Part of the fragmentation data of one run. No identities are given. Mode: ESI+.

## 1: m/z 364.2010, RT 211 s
strong (>30%): 100.111 190.035 100.119
medium (5-30%): 83.086 158.066 164.073 174.162 236.068 154.087 347.134 175.120 105.039 190.020 206.086 174.145 282.073 328.116 146.096 219.119 112.111 277.128 160.954 300.173 220.150 347.173 83.082 236.122 301.084

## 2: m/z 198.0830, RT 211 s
strong (>30%): 93.070 91.056 135.080 107.087 135.088 117.071 77.038
medium (5-30%): 81.070 79.055 109.102 184.067 106.064 115.033 170.091 134.111 91.063 110.093 98.100 142.070 94.071 134.093 180.079 67.063 163.077 65.039 105.068 152.108 79.061

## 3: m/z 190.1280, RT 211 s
strong (>30%): 108.082
medium (5-30%): 131.051 103.054 91.055 116.049
weak (<5%): 109.086 77.040 118.062 109.077 132.084 104.065 146.067 77.035 84.088 83.087 93.060 134.095 144.045 83.094 143.067 105.068 128.049 147.074 175.052 133.060 160.124 175.073

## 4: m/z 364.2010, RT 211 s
strong (>30%): 100.114 190.031 282.135
medium (5-30%): 100.121 364.204 267.129 236.129 232.151 282.073 101.114 283.094 329.156 202.148 190.012 249.003 83.088 226.113 167.064 191.035 266.118 301.066 237.134 203.100 346.204 154.087 127.075 160.116 323.146

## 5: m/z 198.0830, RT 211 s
strong (>30%): 93.072 135.085 91.055 107.088 79.054
medium (5-30%): 117.070 124.118 152.112 98.095 81.070 134.100 110.064 162.094 94.074 116.060 92.061 121.074 115.053 107.055 105.078 155.071 77.039 152.104 125.084 146.085 79.060 141.120 152.067

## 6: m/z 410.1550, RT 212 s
strong (>30%): 392.170
medium (5-30%): 226.143 392.187 162.036 96.045 178.125 244.150 393.181 208.129 144.068 162.045 126.051 127.042 97.035 149.025 112.115 244.162 320.088 226.158 410.151 97.027 320.044 301.067 112.122 100.112 162.073 121.037 178.109

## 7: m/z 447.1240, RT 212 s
strong (>30%): 273.097 389.183 389.103 215.055
medium (5-30%): 331.150 255.084 343.096 331.140 390.125 179.031 299.116 371.110 174.155 230.055 390.192 179.040 115.058 412.251 286.071 216.048 390.178 232.128 207.062 340.243 246.087 374.079 174.146 180.042

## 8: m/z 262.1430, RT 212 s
strong (>30%): 163.093 180.106 181.106 134.098 163.053 180.068 180.084
medium (5-30%): 123.058 153.081 70.067 162.098 181.064 135.099 112.116 149.025 127.082 162.089 138.064 132.083 171.019 120.083 133.082 171.093 164.073 115.037 127.051 218.091 121.082

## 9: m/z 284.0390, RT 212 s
strong (>30%): 123.020
medium (5-30%): 138.127 245.036 115.016 115.007 186.995 144.979 174.009 186.986 94.002 265.241 123.081 166.082 172.062 125.102 108.081 102.054 248.203 246.038 181.044 249.026 266.218 202.102 240.122 105.033 144.082 195.110 202.976

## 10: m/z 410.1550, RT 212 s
strong (>30%): 392.173 144.070 226.144
medium (5-30%): 393.179 244.152 162.039 178.126 149.022 208.135 126.055 374.161 328.130 111.043 155.080 160.043 191.074 208.129 112.110 156.099 162.090 178.117 124.088
weak (<5%): 271.080 265.099 328.945 213.132 99.053 147.060

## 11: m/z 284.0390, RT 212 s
strong (>30%): 123.019 138.130
medium (5-30%): 266.217 245.037 123.028 186.997 93.997 112.116 201.047 125.096 115.005 166.125 170.069 107.087 185.098 115.013 100.115 144.107 238.142 167.028 253.135 266.152 186.095 133.060 248.127 254.123 144.982 97.066

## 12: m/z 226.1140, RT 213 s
strong (>30%): 208.135 152.071
medium (5-30%): 153.087 164.075 153.079 154.087 106.069 124.078 178.090 154.094 106.063 157.096
weak (<5%): 81.076 96.051 166.027 141.071 209.149 154.078 209.141 170.073 108.087 154.065 155.075 178.081 98.099 84.026 144.902 77.033

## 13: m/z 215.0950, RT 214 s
strong (>30%): 172.115 158.097 201.025
medium (5-30%): 99.006 144.088 111.050 174.983 93.074 116.049 173.120 115.053 134.064 115.042 131.091 92.062 109.013 129.048 93.045 173.039 201.118 117.081 58.063 125.065 134.055 200.105 132.090 87.007 119.059

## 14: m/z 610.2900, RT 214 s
strong (>30%): 222.150 592.297 240.161 416.228
medium (5-30%): 258.172 593.299 416.242 187.060 417.234 159.066 140.072 593.324 223.164 259.173
weak (<5%): 223.149 108.050 109.029 241.162 258.185 127.041 81.036 303.113 434.240

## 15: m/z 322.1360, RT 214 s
strong (>30%): 167.086 229.088 211.075
medium (5-30%): 152.071 129.068 240.112 305.227 247.096 240.130 193.068 129.075 168.088 183.083 241.105 159.050 210.979 177.065 230.086 150.131 112.113 150.091 127.064 244.168
weak (<5%): 161.058 304.196 130.072 158.071 180.177

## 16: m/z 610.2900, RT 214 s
strong (>30%): 222.150 240.161 592.293
medium (5-30%): 258.171 593.298 592.312 416.230 159.068 187.060 223.150 259.171 109.029
weak (<5%): 108.045 140.069 241.158 187.068 402.159 223.159 214.127 434.244 235.071 267.087 127.043 594.034 141.061 408.106 141.053 241.173

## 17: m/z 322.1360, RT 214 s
strong (>30%): 167.087 211.075 229.084
medium (5-30%): 240.123 247.098 193.065 146.062 178.132 129.075 240.089 229.095 224.032 185.070 157.149 174.058 173.061 212.082 117.069 222.087 98.104 241.084 121.092 182.053 193.077
weak (<5%): 292.154 126.059 149.021 149.078

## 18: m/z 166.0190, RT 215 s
strong (>30%): 84.962 121.030
medium (5-30%): 149.024 105.044 121.025 77.039 124.085 93.032 77.044 121.085 119.078 122.034 139.048 140.051 79.054 120.044 108.041 77.049 123.048 96.065 127.060 164.034 93.070
weak (<5%): 66.044 65.036 81.071 164.041 79.060

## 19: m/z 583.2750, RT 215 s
strong (>30%): 459.156 470.383 567.439 350.378 552.282 368.148 436.176 358.256 462.139 155.090 293.037 421.211 217.109 230.230 452.178 401.224 548.144 565.449 324.379 454.201 320.175 565.203 446.446 504.148 548.107 122.059
medium (5-30%): 181.092 485.172

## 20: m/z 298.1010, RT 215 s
strong (>30%): 216.070 112.114 200.072 239.090
medium (5-30%): 252.088 208.097 139.075 83.052 234.075 152.038 219.097 239.106 169.091 230.090 109.108 184.076 225.074 139.065 236.133 95.059 153.065 160.077 182.084 152.110 118.069 164.078 252.142 136.082

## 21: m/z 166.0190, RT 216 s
strong (>30%): 121.030 84.962 77.039 79.057
medium (5-30%): 84.957 149.026 65.038 123.047 140.049 75.024 103.015 105.037 105.030 152.065 151.058 149.040 106.061 120.043 124.104 121.098 122.061 65.041 106.040 122.039
weak (<5%): 93.036 120.082 139.040 91.057

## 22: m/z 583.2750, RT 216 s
strong (>30%): 452.367 566.430 404.138 452.737 241.085 171.064 409.241 470.368 480.710 114.094 433.091 86.063 196.069 484.069 363.095 478.099 173.106 196.099 421.162 101.024 484.225 519.571 552.110 401.124 482.054 548.451 195.117 327.098

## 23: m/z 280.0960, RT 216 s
strong (>30%): 280.099 201.043 202.048 202.058 135.089 244.115 263.179 140.033 124.080 122.061 163.126
medium (5-30%): 212.075 142.085 181.083 262.122 98.096 163.077 228.155 107.069 264.170 140.042 117.075 135.114 141.042 180.100 116.053 91.056 111.079

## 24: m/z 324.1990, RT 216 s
strong (>30%): 306.231 127.058 306.219 123.086 162.036 182.117 149.023 208.152 262.218
medium (5-30%): 225.091 243.111 127.074 83.088 180.179 140.145 222.185 169.112 153.103 243.087 138.054 208.068 306.246 306.157 98.099 112.084 281.038 140.987 167.054

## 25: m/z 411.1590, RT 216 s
strong (>30%): 393.180 162.040 149.025 244.158 188.086 245.159 112.109
medium (5-30%): 333.155 126.058 370.659 376.174 393.165 178.134 209.130 227.150 97.032 266.097 145.068 150.096 205.123 99.018 226.141 375.233 312.049 187.147 312.113 366.179 138.100

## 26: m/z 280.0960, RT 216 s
strong (>30%): 202.052 140.037 201.048
medium (5-30%): 202.061 263.178 107.084 179.109 204.142 234.118 130.066 234.030 173.077 206.122 262.142 280.092 152.109 163.083 134.061 112.112 137.085 226.090 120.092 167.076 150.128 109.080 163.042 203.062 178.122

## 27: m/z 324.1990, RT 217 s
strong (>30%): 127.056 180.177 324.203 242.136 162.037 306.234 123.081 208.157 162.050 98.099
medium (5-30%): 112.110 163.042 182.116 83.088 307.147 182.126 77.039 226.092 134.089 262.211 118.065 165.091 254.072 306.200 119.086 113.087 96.085 242.056

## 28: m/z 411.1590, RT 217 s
strong (>30%): 393.172 178.125 227.150 96.048 126.053 393.188 149.025 278.206
medium (5-30%): 213.134 209.138 313.084 179.124 112.113 365.170 244.155 124.092 330.111 226.099 326.197 248.018 365.151 262.141 150.032 393.147 98.103 219.070 312.154 297.099

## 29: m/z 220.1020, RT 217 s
strong (>30%): 192.102 177.079 174.092
medium (5-30%): 176.072 137.083 163.052 202.122 173.083 188.106 148.080 136.078 175.097 146.096 148.072 162.092 174.129 202.133 159.102 173.091 164.037 192.142 178.085 187.097 145.089 188.115 190.086 122.063 193.107

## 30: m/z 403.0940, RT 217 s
strong (>30%): 287.111
medium (5-30%): 386.224 386.203 229.068 288.132 313.125 250.171 156.142 229.080 269.097 257.039 131.074 321.145 341.045 386.172 127.074
weak (<5%): 174.149 215.059 112.111 146.088 327.102 204.099 150.022 300.077 170.049 345.119 104.041 256.168

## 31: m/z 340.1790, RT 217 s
strong (>30%): 149.025 209.167 258.073 322.258 112.115 207.066 322.201 114.101
medium (5-30%): 184.102 114.090 259.116 204.055 284.111 204.066 177.091 294.106 174.096 295.151 209.157 149.012 86.107 147.082 194.133 208.186 141.102 208.131 236.053 240.145

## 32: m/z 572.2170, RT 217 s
strong (>30%): 554.219 244.151 554.241 226.146 555.236 244.163 185.042
medium (5-30%): 410.179 263.125 149.032 333.118 438.274 528.218 411.190 414.288 439.174 243.132 293.067 262.163 393.176 400.097 555.304 518.189 475.223 555.187 173.042 361.006 86.092

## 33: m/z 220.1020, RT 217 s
strong (>30%): 177.079 192.102 174.095 202.126 163.052
medium (5-30%): 175.098 188.113 176.070 136.078 188.104 173.082 148.074 137.082 137.089 122.060 158.097 176.105 178.083 173.091 148.082 146.096 162.089 139.097 174.125 159.101 187.101 193.105 130.069

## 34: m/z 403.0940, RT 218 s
strong (>30%): 287.110
medium (5-30%): 386.230 288.120 229.071 386.180 229.081 229.060 91.056 385.098 313.118 226.145 322.139 201.075 321.082 330.140
weak (<5%): 357.129 112.117 243.176 192.076 385.122 147.073 288.106 152.109 149.025 340.068 241.053 279.976 250.101

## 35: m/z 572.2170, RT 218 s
strong (>30%): 554.224 410.185 244.153 262.170 555.231
medium (5-30%): 392.172 169.069 263.169 149.025 162.076 450.111 178.129 175.135 426.174 536.219 226.155 350.113 394.697 188.074 235.118 85.031 393.177 342.134 185.039 208.147 474.155 480.258 279.035

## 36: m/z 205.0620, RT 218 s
strong (>30%): 145.017 189.043 159.104 160.110 188.149 100.997 124.078 188.139
medium (5-30%): 121.088 159.064 91.056 148.038 117.037 100.989 158.100 120.043 189.052 188.034 95.025 159.097 120.085 143.000 159.115 143.077 146.065 160.074 131.072 164.069

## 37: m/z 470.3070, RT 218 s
strong (>30%): 100.113
medium (5-30%): 358.273 101.120
weak (<5%): 83.088 83.081 227.175 453.340 133.085 149.036 322.259 207.076 163.043 340.260 390.144 213.195 408.323 219.067 382.099 452.291 89.061 230.135 147.044 308.157 229.046 318.229 309.193 435.262

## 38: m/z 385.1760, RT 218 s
strong (>30%): 103.039 178.030 304.084 112.113 103.050
medium (5-30%): 267.157 368.235 89.059 241.209 145.135 133.084 178.041 258.084 182.162 385.173 241.195 309.125 160.039 211.144 286.069 174.150 368.124 328.103 175.103 244.155 336.152 149.096 226.055

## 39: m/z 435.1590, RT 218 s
strong (>30%): 261.133 331.136
medium (5-30%): 215.079 419.198 176.113 262.129 348.124 273.157 265.088 127.080 288.110 252.204 244.101 156.143 418.173 149.023 106.029 111.051 329.152 347.131 127.046 102.043 418.068 418.226 348.114 334.096 347.143 198.128

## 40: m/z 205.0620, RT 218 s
strong (>30%): 145.017 189.045 117.044 100.990 139.051
medium (5-30%): 124.994 121.102 159.102 160.111 120.084 152.060 148.042 121.077 160.050 117.068 172.116 163.051 188.146 95.021 131.069 161.068 124.077 124.084 121.041 95.026 91.054 118.064 130.045

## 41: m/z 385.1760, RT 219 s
strong (>30%): 178.035 89.059 103.045 223.191 112.116
medium (5-30%): 304.093 103.034 178.028 304.078 303.156 241.186 295.107 114.095 367.204 186.087 226.056 133.086 213.196 84.081 131.070 113.121 138.059 177.063 194.131 168.069 266.102 164.058 367.158

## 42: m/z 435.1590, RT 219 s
strong (>30%): 261.130 261.143
medium (5-30%): 265.094 433.432 273.172 381.204 419.190 331.138 265.086 156.106 111.049 207.060 274.177 418.160 96.085 272.103 315.136 244.100 329.187 378.156 174.152 179.092 315.156 243.121 252.200 322.145 291.081 277.096

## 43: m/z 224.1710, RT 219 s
strong (>30%): 124.113
medium (5-30%): 97.968 79.053 125.103 142.122 96.939 124.040 107.087 187.057 93.071 151.059 77.042 92.049 147.095 115.050 206.068 120.047 125.123 157.072 182.909
weak (<5%): 141.074 196.093 103.020 111.927 148.042 161.057 77.036 178.011

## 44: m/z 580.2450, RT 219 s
strong (>30%): 409.176 221.082
medium (5-30%): 221.093 410.176 222.083 580.249 322.129 410.197
weak (<5%): 327.006 377.084 568.272 416.128 229.126 321.131 397.276 562.288 216.007 517.740 521.208 409.201 145.061 385.130 418.190 255.058 421.096 145.109 375.055 376.085

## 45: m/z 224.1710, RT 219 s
strong (>30%): 124.111 124.121
medium (5-30%): 142.130 100.121 181.068 97.975 115.055 135.112 123.091 124.040 196.120 108.081 77.040 81.072 87.006 105.075 119.048 79.052 142.908 91.059 137.022 142.117 168.080 135.072 107.083 137.962 160.077
weak (<5%): 83.092

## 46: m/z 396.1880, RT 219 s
strong (>30%): 70.065 130.088 378.221 314.116 266.100 298.129 193.118 230.115 112.113 233.083 212.144 248.168 280.109 127.046 207.147 291.089 197.138 261.107 315.106 97.037 176.108 208.132 214.111 114.095 228.085 239.155 178.101 203.038

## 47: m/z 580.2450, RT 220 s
strong (>30%): 221.082
medium (5-30%): 409.175 222.083 409.193
weak (<5%): 226.143 129.113 133.097 185.171 357.060 378.082 391.066 478.541 327.008 376.088 277.042 303.075 279.148 319.109 429.149 378.100 213.016

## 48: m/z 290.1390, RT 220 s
strong (>30%): 177.066 208.100
medium (5-30%): 191.083 162.041 146.059 202.130 209.091 160.111 85.032 209.101 145.077 121.096 209.113 113.072 244.144 137.032 218.118 121.102 159.107 151.049 219.092 209.131 174.124 192.059 59.054 190.081 163.083 215.027

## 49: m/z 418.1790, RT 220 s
strong (>30%): 382.191 400.195 400.212
medium (5-30%): 208.137 174.148 401.103 108.051 401.210 401.177 126.051 228.058 146.080 140.106 356.201 378.074 355.111 203.014 276.146 170.070 231.986 157.053 307.087 318.128 400.267 126.058 279.051 207.047 135.031

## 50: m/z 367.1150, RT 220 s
strong (>30%): 314.193 255.091 285.080 112.112 206.131 129.072 116.040 126.058 83.064 180.062 249.109 272.141 339.079 125.030 322.209 177.092 155.070 285.141 190.122 240.187 271.094 255.079 250.073 295.161 109.030 286.131 287.148 332.148

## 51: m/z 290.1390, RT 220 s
strong (>30%): 177.068 208.103
medium (5-30%): 190.082 212.079 151.047 163.087 162.039 245.099 202.163 146.092 215.105 111.086 147.058 223.066 226.160 135.035 157.050 162.053 121.100 91.061 148.117 209.096 150.094 175.106 190.121 129.095 144.084 149.039

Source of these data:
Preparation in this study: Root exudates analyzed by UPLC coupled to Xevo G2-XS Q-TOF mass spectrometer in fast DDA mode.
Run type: pooled QC
Dataset: CoverCrop RootExudates LCMS/MS DDA
